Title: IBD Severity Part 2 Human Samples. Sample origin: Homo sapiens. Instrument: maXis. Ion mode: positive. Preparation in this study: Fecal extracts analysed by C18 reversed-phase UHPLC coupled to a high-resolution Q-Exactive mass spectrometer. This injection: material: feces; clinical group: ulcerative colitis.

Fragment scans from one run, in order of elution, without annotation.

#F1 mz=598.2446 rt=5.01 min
{89.0593, 3}, {128.0680, 3}, {133.0827, 2}, {251.1046, 3}, {406.1865, 3}, {440.2213, 8}, {441.2281, 4}, {472.1396, 2}, {488.1855, 26}, {489.1522, 5}
{489.1863, 7}, {527.1695, 3}, {535.2335, 22}, {536.2408, 5}, {537.2099, 6}, {578.2797, 3}, {596.2927, 67}, {598.2388, 100}

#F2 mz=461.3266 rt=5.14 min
{119.0869, 4}, {124.0757, 5}, {125.0425, 4}, {157.1020, 7}, {159.1145, 5}, {171.1224, 4}, {179.1059, 5}, {211.1487, 5}, {253.1922, 4}, {268.1367, 5}
{285.0633, 4}, {348.1384, 4}, {411.1192, 4}, {441.2970, 4}, {459.2366, 5}, {461.3214, 100}

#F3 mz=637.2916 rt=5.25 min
{166.0900, 9}, {174.0913, 6}, {192.1003, 6}, {257.1284, 6}, {288.1461, 6}, {301.1534, 100}, {302.1577, 22}, {303.1333, 14}, {304.1747, 7}, {329.1475, 11}
{385.2002, 6}, {429.1705, 27}, {431.1829, 20}, {464.5139, 6}, {516.2352, 12}, {517.2244, 10}, {561.2943, 8}, {637.2870, 21}

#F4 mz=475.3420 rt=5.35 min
{121.0625, 6}, {161.1300, 10}, {185.1318, 7}, {227.1807, 6}, {299.1400, 10}, {395.2299, 13}, {413.2355, 30}, {414.2460, 7}, {417.1921, 7}, {431.2485, 47}
{432.2481, 9}, {449.2565, 22}, {452.2242, 9}, {467.2711, 20}, {472.2906, 8}, {473.2853, 7}, {473.3251, 19}, {475.3414, 100}

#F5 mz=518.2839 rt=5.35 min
{395.2241, 32}, {396.2319, 6}, {397.2776, 4}, {413.2356, 53}, {414.2407, 18}, {415.2393, 4}, {429.2329, 5}, {431.2466, 100}, {432.2480, 30}, {433.2524, 9}
{447.2391, 4}, {449.2580, 68}, {450.2625, 22}, {451.2612, 8}, {467.2676, 87}, {468.2696, 26}, {515.2878, 5}, {516.3355, 7}

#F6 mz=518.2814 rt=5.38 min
{180.1028, 5}, {395.2252, 34}, {396.2286, 5}, {413.2369, 65}, {414.2427, 15}, {415.2465, 5}, {429.2317, 16}, {431.2463, 100}, {432.2482, 25}, {433.2490, 4}
{447.2450, 6}, {449.2589, 74}, {450.2618, 16}, {465.2539, 28}, {466.2638, 6}, {467.2680, 89}, {468.2719, 24}, {469.2729, 6}

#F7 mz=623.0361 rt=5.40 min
{289.9427, 5}, {331.9515, 5}, {393.9710, 14}, {413.9765, 11}, {415.9700, 9}, {455.9860, 13}, {457.9828, 5}, {475.9926, 16}, {477.9874, 30}, {478.9895, 5}
{540.0049, 87}, {541.0092, 10}, {558.0164, 25}, {623.0301, 100}

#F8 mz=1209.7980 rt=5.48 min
{819.5087, 100}, {820.5115, 51}, {821.5179, 15}, {822.5158, 3}, {825.5233, 5}, {1209.7905, 10}

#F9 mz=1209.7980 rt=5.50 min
{819.5094, 100}, {820.5131, 43}, {821.5118, 21}, {822.5237, 3}, {823.5048, 2}, {825.5306, 6}, {1209.8025, 8}

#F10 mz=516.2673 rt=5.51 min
{383.3357, 2}, {429.2308, 23}, {430.2320, 8}, {431.2367, 2}, {447.2417, 28}, {448.2438, 8}, {463.2862, 3}, {465.2530, 100}, {466.2544, 24}, {467.2608, 3}

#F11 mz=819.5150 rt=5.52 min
{391.2741, 3}, {413.2610, 6}, {414.2687, 5}, {430.2338, 4}, {435.2508, 4}, {438.1469, 3}, {447.2488, 6}, {465.2510, 16}, {466.2491, 4}, {624.8807, 3}
{633.8841, 3}, {639.5533, 3}, {691.1877, 3}, {692.2090, 3}, {734.0546, 4}, {755.4966, 3}, {817.4607, 4}, {819.5098, 100}

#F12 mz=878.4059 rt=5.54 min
{308.1253, 100}, {309.1281, 20}, {310.1336, 3}, {326.1356, 12}, {593.2640, 4}

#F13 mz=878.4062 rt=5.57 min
{308.1245, 100}, {309.1302, 16}, {310.1309, 3}, {326.1350, 11}, {593.2650, 4}

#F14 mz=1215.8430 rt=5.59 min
{357.2776, 4}, {437.2635, 4}, {776.5247, 4}, {821.5274, 13}, {822.5322, 10}, {823.5416, 100}, {824.5466, 64}, {825.5465, 14}, {826.5515, 4}, {827.5482, 7}
{828.5427, 4}, {829.5583, 6}, {841.5502, 34}, {842.5525, 22}, {843.5511, 6}, {844.5657, 4}, {1213.8202, 12}, {1215.8318, 71}

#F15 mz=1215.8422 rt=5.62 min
{820.5181, 3}, {821.5215, 12}, {822.5256, 8}, {823.5395, 100}, {824.5436, 41}, {825.5455, 13}, {826.5540, 3}, {827.5334, 4}, {841.5415, 6}, {842.5545, 5}
{1213.8179, 2}, {1215.8301, 11}

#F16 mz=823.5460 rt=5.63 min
{357.2793, 19}, {373.2738, 8}, {381.3158, 10}, {399.3261, 11}, {417.3326, 10}, {431.2495, 17}, {432.2534, 6}, {437.2656, 8}, {447.2401, 18}, {448.2418, 6}
{449.2585, 6}, {450.2600, 5}, {465.2461, 8}, {467.2694, 8}, {805.5338, 24}, {806.5320, 11}, {821.5248, 69}, {823.5405, 100}

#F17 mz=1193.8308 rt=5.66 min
{413.2663, 77}, {414.2702, 20}, {415.2721, 3}, {431.2776, 2}, {605.3962, 10}, {605.8983, 8}, {606.3992, 4}, {803.5441, 100}, {804.5479, 51}, {805.5511, 14}
{806.5538, 3}

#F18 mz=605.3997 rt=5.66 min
{309.2570, 8}, {337.2531, 4}, {355.2622, 16}, {356.2666, 8}, {357.2763, 5}, {373.2739, 25}, {374.2758, 7}, {391.2850, 10}, {392.2473, 10}, {392.7479, 5}
{401.2529, 39}, {401.7537, 20}, {402.2555, 6}, {410.2573, 100}, {410.7588, 50}, {411.2600, 16}, {419.2606, 4}, {605.3958, 88}

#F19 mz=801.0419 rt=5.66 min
{391.2842, 9}, {392.2879, 2}, {408.3109, 3}, {413.2664, 100}, {414.2700, 20}, {415.2726, 3}, {431.2768, 3}, {605.3963, 28}, {605.8983, 21}, {606.4000, 10}
{606.9012, 3}

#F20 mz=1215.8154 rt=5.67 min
{435.2485, 8}, {605.3942, 2}, {819.5087, 10}, {820.5120, 17}, {821.5139, 21}, {822.5153, 7}, {823.5116, 4}, {824.5056, 4}, {825.5261, 100}, {826.5295, 52}
{827.5320, 15}, {828.5353, 4}, {1211.7979, 6}, {1212.7897, 5}

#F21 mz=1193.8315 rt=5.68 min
{413.2662, 100}, {414.2698, 25}, {415.2723, 4}, {431.2760, 3}, {605.3965, 11}, {605.8982, 8}, {606.3990, 4}, {803.5444, 94}, {804.5474, 48}, {805.5511, 13}
{806.5536, 2}

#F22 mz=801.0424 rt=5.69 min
{391.2845, 9}, {392.2881, 3}, {408.3109, 2}, {413.2663, 100}, {414.2698, 19}, {415.2728, 2}, {431.2770, 3}, {605.3964, 22}, {605.8981, 16}, {606.3995, 8}
{606.9003, 3}

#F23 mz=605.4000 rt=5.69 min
{309.2581, 11}, {337.2526, 5}, {355.2624, 21}, {356.2640, 4}, {373.2734, 29}, {374.2759, 8}, {391.2835, 12}, {392.2454, 6}, {392.7477, 4}, {401.2535, 29}
{401.7528, 15}, {402.2544, 4}, {410.2578, 79}, {410.7594, 43}, {411.2605, 14}, {411.7621, 3}, {419.2607, 3}, {605.3968, 100}

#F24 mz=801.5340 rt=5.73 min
{411.2505, 100}, {412.2538, 28}, {413.2654, 38}, {414.2697, 9}

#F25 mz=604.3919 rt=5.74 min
{371.2575, 11}, {408.2413, 22}, {408.7430, 13}, {409.2506, 21}, {409.7529, 13}, {410.2517, 6}, {417.2465, 17}, {417.7498, 11}, {418.2551, 18}, {418.7545, 8}
{426.2528, 100}, {426.7540, 49}, {427.2551, 21}, {427.7548, 4}, {428.2551, 3}, {602.3723, 16}, {602.8735, 11}, {604.3868, 6}

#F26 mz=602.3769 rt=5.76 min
{371.2592, 8}, {389.2713, 2}, {408.2409, 18}, {408.7438, 11}, {409.2493, 13}, {409.7512, 4}, {417.2468, 17}, {417.7474, 9}, {418.2520, 8}, {418.7531, 3}
{426.2521, 100}, {426.7538, 50}, {427.2553, 18}, {427.7577, 2}, {428.7564, 3}, {599.2422, 5}, {602.3732, 14}

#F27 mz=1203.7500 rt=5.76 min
{411.2542, 2}, {815.4769, 100}, {815.9694, 2}, {816.4805, 50}, {817.4922, 31}, {818.4938, 7}, {819.5015, 4}, {821.4974, 9}, {822.5032, 2}, {833.4973, 4}
{835.4910, 2}, {1203.7352, 6}

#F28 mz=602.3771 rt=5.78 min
{355.2676, 5}, {356.2678, 4}, {373.2761, 5}, {408.2417, 22}, {408.7451, 16}, {409.2489, 15}, {409.7516, 9}, {412.2472, 3}, {417.2481, 13}, {417.7457, 5}
{418.2547, 5}, {418.7550, 8}, {419.2523, 5}, {426.2538, 100}, {426.7538, 48}, {427.2526, 18}, {427.7540, 7}, {428.7444, 3}

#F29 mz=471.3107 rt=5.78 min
{80.9488, 6}, {215.1750, 4}, {411.2456, 26}, {412.2543, 7}, {413.2637, 5}, {414.2717, 4}, {427.2157, 46}, {428.2170, 9}, {429.2283, 20}, {433.2356, 13}
{445.2275, 96}, {446.2313, 22}, {447.2425, 30}, {448.2446, 6}, {463.2399, 20}, {464.2399, 6}, {469.2939, 13}, {471.3074, 100}

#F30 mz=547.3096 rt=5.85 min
{147.1139, 7}, {189.1622, 9}, {321.2626, 7}, {339.2703, 13}, {410.1750, 9}, {492.3099, 77}, {493.3124, 33}, {510.3267, 14}, {520.2864, 26}, {521.2886, 7}
{527.3087, 10}, {529.2961, 18}, {529.7870, 11}, {530.2574, 11}, {532.3025, 100}, {533.3032, 40}, {545.2755, 6}, {545.3395, 19}
